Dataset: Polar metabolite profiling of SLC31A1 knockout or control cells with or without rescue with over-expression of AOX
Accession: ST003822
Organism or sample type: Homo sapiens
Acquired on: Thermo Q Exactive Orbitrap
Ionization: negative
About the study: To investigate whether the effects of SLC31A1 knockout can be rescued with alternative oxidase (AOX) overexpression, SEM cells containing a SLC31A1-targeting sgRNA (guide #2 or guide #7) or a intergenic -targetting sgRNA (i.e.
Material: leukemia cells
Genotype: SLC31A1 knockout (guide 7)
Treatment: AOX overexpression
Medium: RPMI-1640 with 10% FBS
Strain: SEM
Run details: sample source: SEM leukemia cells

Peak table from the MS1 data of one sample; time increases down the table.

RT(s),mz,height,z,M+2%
1075,82.087,1.3e5,-,-
1075,101.989,1.3e5,-,-
1075,305.920,1.3e5,-,-
1075,611.815,1.2e5,-,-
1075,85.752,1.2e5,-,-
1075,401.080,1.1e5,-,-
1075,100.219,1.0e5,-,-
1075,684.112,9.6e4,-,-
1075,73.727,9.6e4,-,-
1075,257.922,7.7e4,-,-
1076,440.798,1.0e5,-,-
1077,844.729,1.5e6,-,-
1077,171.961,8.3e5,-,-
1077,296.920,8.1e5,-,-
1077,484.851,6.9e5,-,-
1077,719.768,6.7e5,-,-
1077,792.247,5.7e5,-,-
1077,375.923,5.6e5,-,-
1077,754.088,5.4e5,-,-
1077,767.419,5.4e5,-,-
1077,931.698,5.4e5,-,-
1077,124.002,5.3e5,-,-
1077,686.281,4.7e5,-,-
1077,614.805,4.0e5,-,-
1077,706.784,3.4e5,-,-
1077,408.884,2.9e5,-,-
1077,692.787,2.8e5,-,-
1077,825.064,2.7e5,-,-
1077,127.004,2.5e5,-,-
1077,754.423,2.3e5,-,-
1077,230.948,2.2e5,-,-
1077,812.748,2.0e5,-,-
1077,454.352,1.8e5,2,-
1077,100.002,1.5e5,-,-
1077,191.951,1.3e5,-,-
1077,645.293,1.3e5,-,-
1077,417.862,1.1e5,-,-
1077,246.981,1.0e5,-,-
1077,83.726,9.9e4,-,-
1077,256.237,7.4e4,-,-
1078,547.828,5.2e5,-,-
1078,683.778,1.3e5,-,-
1078,401.370,1.5e6,-,-
1078,164.964,9.6e5,-,-
1078,348.889,8.1e5,-,-
1078,789.409,7.0e5,-,-
1078,162.966,5.8e5,-,-
1078,163.994,5.7e5,-,-
1078,468.856,4.9e5,-,-
1078,163.015,2.6e5,-,-
1078,369.386,1.7e5,-,-
1078,335.398,1.5e5,-,-
1078,646.791,1.5e5,-,-
1078,349.390,1.3e5,-,-
1078,555.827,1.3e5,-,-
1078,76.200,1.1e5,-,-
1078,295.038,1.0e5,-,-
1078,587.852,9.8e4,-,-
1078,351.963,8.1e4,-,-
1079,548.829,2.7e5,-,-
1079,400.814,2.0e5,-,-
1079,334.855,1.9e5,-,-
1079,400.911,1.8e5,-,-
1079,294.870,1.8e5,-,-
1079,228.956,1.5e5,-,-
1079,294.939,1.5e5,-,-
1079,294.877,1.4e5,-,-
1079,334.929,1.4e5,-,-
1079,440.924,1.0e5,-,-
1079,268.895,8.7e4,-,-
1079,683.444,4.6e5,-,-
1079,123.971,3.7e5,-,-
1079,134.973,3.6e5,-,-
1079,185.976,3.1e5,-,-
1079,168.962,2.1e5,-,-
1079,866.724,2.1e5,-,-
1079,898.712,1.7e5,-,-
1079,171.139,1.5e5,-,-
1079,266.929,1.5e5,-,-
1079,412.887,1.2e5,-,-
1079,123.004,1.2e5,-,-
1081,243.979,3.6e5,-,-
1081,334.939,2.1e5,-,-
1081,400.924,2.0e5,-,-
1081,388.888,2.0e5,-,-
1081,228.913,1.5e5,-,-
1081,334.863,1.5e5,-,-
1081,294.932,1.0e5,-,-
1081,540.821,7.9e4,-,-
1081,348.388,1.5e6,-,-
1081,140.978,1.3e6,-,-
1081,147.963,5.6e5,-,-
1081,162.954,5.0e5,-,-
1081,772.250,4.6e5,-,-
1081,944.028,2.3e5,-,-
1081,188.930,2.1e5,-,-
1081,228.842,1.4e5,-,-
1081,648.121,1.1e5,-,-
1081,271.962,9.9e4,-,-
1081,478.858,9.7e4,-,-
1081,246.943,8.1e4,-,-
1082,228.909,1.6e5,-,-
1082,403.879,8.2e4,-,-
1082,653.798,4.5e5,-,-
1082,673.800,3.0e5,-,-
1082,122.025,1.7e5,-,-
1082,84.991,1.6e5,-,-
1082,355.902,1.3e5,-,-
1082,102.990,9.9e4,-,-
1084,172.958,2.4e5,-,-
1084,898.212,1.7e5,-,-
1084,790.078,1.6e5,-,-
1084,590.816,9.7e4,-,-
1084,402.373,9.5e4,-,-
1084,122.931,9.4e4,-,-
1084,229.966,8.9e4,-,-
1084,305.920,8.3e4,-,-
1084,254.929,7.4e4,-,-
1085,417.903,9.4e4,-,-
1085,127.004,2.1e5,-,-
1085,228.838,1.7e5,-,-
1085,803.074,1.6e5,-,-
1085,860.388,1.3e5,-,-
1085,200.998,1.1e5,-,-
1085,81.015,1.0e5,-,-
1085,257.922,1.0e5,-,-
1085,188.870,8.0e4,-,-
1087,98.025,1.4e5,-,-
1087,99.020,1.3e5,-,-
1087,838.400,9.5e4,-,-
1088,767.419,1.8e5,-,-
1088,852.716,1.5e5,-,-
1088,228.840,1.2e5,-,-
1088,199.955,1.1e5,-,-
1088,79.865,9.5e4,-,-
1090,162.954,3.4e5,-,-
1090,306.922,1.3e5,-,-
1090,409.357,9.4e4,-,-
1090,134.986,7.8e4,-,-
1091,726.752,2.7e5,-,-
1093,673.770,3.1e5,-,-
1093,567.803,2.3e5,-,-
1093,746.747,2.2e5,-,-
1093,779.735,2.0e5,-,-
1093,356.873,8.2e4,-,-
1093,830.053,8.0e4,-,-
1093,229.026,7.6e4,-,-
1094,620.786,2.1e5,-,-
1094,162.968,2.5e5,-,-
1094,693.767,2.2e5,-,-
1094,799.732,1.9e5,-,-
1094,668.766,1.5e5,-,-
1094,461.838,1.3e5,-,-
1094,112.988,1.2e5,-,-
1094,832.716,1.2e5,-,-
1094,885.700,9.8e4,-,-
1094,780.738,7.4e4,-,-
1095,408.856,7.7e5,-,-
1095,587.799,1.1e5,-,-
1095,630.775,7.2e4,-,-
1096,456.835,1.4e6,1,-
1096,522.806,8.3e5,-,-
1096,355.873,8.0e5,-,-
1096,375.869,7.0e5,1,-
1096,562.801,6.1e5,-,-
1096,734.739,4.2e5,-,-
1096,840.706,4.2e5,-,-
1096,640.783,2.4e5,-,-
1096,946.672,2.0e5,-,-
1096,754.737,1.8e5,-,-
1096,681.757,1.4e5,1,-
1096,807.718,1.3e5,-,-
1096,415.859,1.1e5,-,-
1096,122.963,1.0e5,-,-
1096,774.733,8.2e4,-,-
1096,376.372,7.7e4,-,-
1096,860.703,7.1e4,-,-
1097,628.774,6.7e5,1,-
1097,648.770,1.6e5,1,-
1097,575.789,8.8e4,-,-
1097,284.899,3.9e5,-,-
1097,326.909,1.8e5,-,-
1097,245.909,1.6e5,-,-
1097,701.753,1.5e5,-,-
1097,309.894,1.4e5,-,-
1097,689.744,1.3e5,1,-
1097,432.873,1.1e5,-,-
1097,342.884,1.1e5,-,-
1097,356.375,9.6e4,-,-
1097,409.856,7.8e4,-,-
1097,498.846,7.8e4,-,-
1097,524.805,7.4e4,-,-
1097,595.786,7.3e4,-,-
1097,469.824,7.0e4,-,-
1098,363.860,2.8e5,-,-
1098,286.917,2.2e5,-,-
1098,269.901,1.9e5,-,-
1099,246.904,4.2e5,-,-
1099,578.774,2.6e5,-,-
1099,285.933,1.9e5,-,-
1099,418.840,1.8e5,-,-
1099,962.647,1.4e5,-,-
1099,392.881,1.4e5,-,-
1099,325.925,1.2e5,-,-
1099,684.742,1.1e5,-,-
1099,656.757,1.1e5,-,-
1099,302.891,1.1e5,-,-
1099,709.740,1.0e5,-,-
1099,272.901,9.2e4,-,-
1099,219.961,9.1e4,-,-
1099,848.692,8.7e4,-,-
1099,246.910,7.3e4,-,-
1100,383.857,1.6e5,-,-
1100,856.681,2.2e5,-,-
1100,636.761,1.1e5,-,-
1100,742.724,1.0e5,-,-
1100,603.773,9.8e4,-,-
1101,697.731,7.7e4,-,-
1102,139.976,9.9e5,-,-
1102,472.809,6.1e5,1,-
1102,206.912,4.9e5,-,-
1102,538.780,3.7e5,-,-
1102,644.747,3.4e5,1,14
1102,750.715,2.8e5,-,-
1102,205.917,1.6e5,-,-
1102,288.896,1.5e5,-,-
1102,717.727,9.1e4,-,-
1102,583.777,8.5e4,1,-
1103,129.020,5.0e5,-,-
1103,424.829,2.3e5,1,-
1103,766.688,1.8e5,-,-
1103,368.843,1.6e5,-,-
1103,872.654,1.6e5,-,-
1103,652.735,1.0e5,1,-
1103,978.619,1.0e5,-,-
1103,203.929,1.0e5,-,-
1103,474.807,9.9e4,-,-
1103,206.929,8.5e4,-,-
1103,733.701,8.5e4,-,-
1103,611.762,8.0e4,-,-
1103,206.918,7.6e4,-,-
1103,778.699,7.2e4,-,-
1103,700.716,7.1e4,-,-
1103,591.764,7.0e4,1,-
1104,434.814,1.2e5,-,-
1105,180.932,2.6e5,-,-
1105,200.942,1.2e5,-,-
1105,391.842,1.1e5,-,-
1105,888.627,1.1e5,-,-
1105,713.705,1.0e5,-,-
1105,485.798,1.0e5,-,-
1106,432.817,1.1e6,1,-
1106,554.756,2.4e5,1,25
1106,594.748,1.4e5,-,-
1106,490.781,7.0e4,-,-
1106,366.845,1.2e6,1,-
1106,448.790,4.7e5,1,-
1106,488.783,2.8e5,-,-
1106,140.940,2.4e5,-,-
1106,371.847,1.6e5,-,-
1106,184.930,1.5e5,-,-
1106,504.756,1.5e5,-,-
1106,344.824,1.3e5,-,-
1106,672.730,7.0e4,-,-
1107,660.721,2.3e5,-,-
1107,676.697,1.3e5,-,-
1107,610.724,8.0e4,-,-
1108,95.986,1.3e6,-,-
1108,194.908,3.1e5,-,-
1108,220.945,2.7e5,-,-
1108,285.875,9.6e4,-,-
1108,325.868,8.7e4,-,-
1108,221.891,7.5e4,-,-
1108,501.772,7.0e4,-,-
1109,342.826,5.2e5,-,-
1109,382.819,4.8e5,-,-
1109,450.788,1.1e5,-,-
1109,384.817,9.6e4,-,-
1109,139.976,1.2e6,-,-
1109,160.950,9.6e5,-,-
1109,262.878,3.1e5,-,-
1109,161.958,2.9e5,-,-
1109,154.916,2.4e5,-,-
1109,180.952,1.5e5,-,-
1109,570.730,1.4e5,-,-
1109,141.974,1.1e5,-,-
1109,156.952,9.4e4,-,-
1109,493.785,9.0e4,-,-
1109,798.636,8.4e4,-,-
1111,72.970,9.2e5,-,-
1111,276.854,4.5e5,-,-
1111,222.886,4.3e5,-,-
1111,236.861,4.0e5,-,-
1111,118.958,2.2e5,-,-
1111,464.764,1.6e5,-,-
1111,119.002,1.5e5,-,-
1111,398.793,1.1e5,-,-
1111,97.984,1.1e5,-,-
1111,440.804,1.1e5,-,-
1111,358.800,9.3e4,-,-
1111,74.968,8.0e4,-,-
1112,198.906,3.5e5,-,-
1112,278.852,1.0e5,-,-
1112,238.860,9.4e4,-,-
1114,139.976,1.1e6,-,-
1115,782.663,1.1e5,-,-
1115,304.870,7.3e4,-,-
1118,904.601,7.8e4,-,-
1125,697.731,7.1e4,-,-
1128,689.745,7.6e4,-,-
1129,656.757,8.6e4,-,-
1131,636.760,8.5e4,-,-
1131,962.646,7.6e4,-,-
1131,603.773,7.3e4,-,-
1134,127.004,2.1e5,-,-
1134,628.774,2.0e5,1,-
1134,648.770,8.6e4,-,-
1134,762.725,7.0e4,-,-
1135,355.873,2.0e5,-,-
1135,546.825,9.0e4,-,-
1137,400.869,5.8e5,1,-
1137,347.887,1.6e5,-,-
1137,375.869,1.5e5,-,-
1139,440.861,2.4e5,-,-
1139,840.708,1.2e5,-,-
1139,734.739,1.2e5,-,-
1140,367.883,1.5e5,-,-
1140,681.758,7.3e4,-,-
1141,506.833,1.5e5,1,-
1141,612.801,1.1e5,-,-
1154,80.965,4.9e5,-,-
1165,121.030,3.1e5,-,-
1168,127.004,2.1e5,-,-
1181,129.020,4.3e5,-,-
1184,80.965,4.6e5,-,-
1184,99.009,3.3e5,-,-
1184,121.030,3.1e5,-,-
1184,127.004,2.1e5,-,-
1196,99.009,3.2e5,-,-
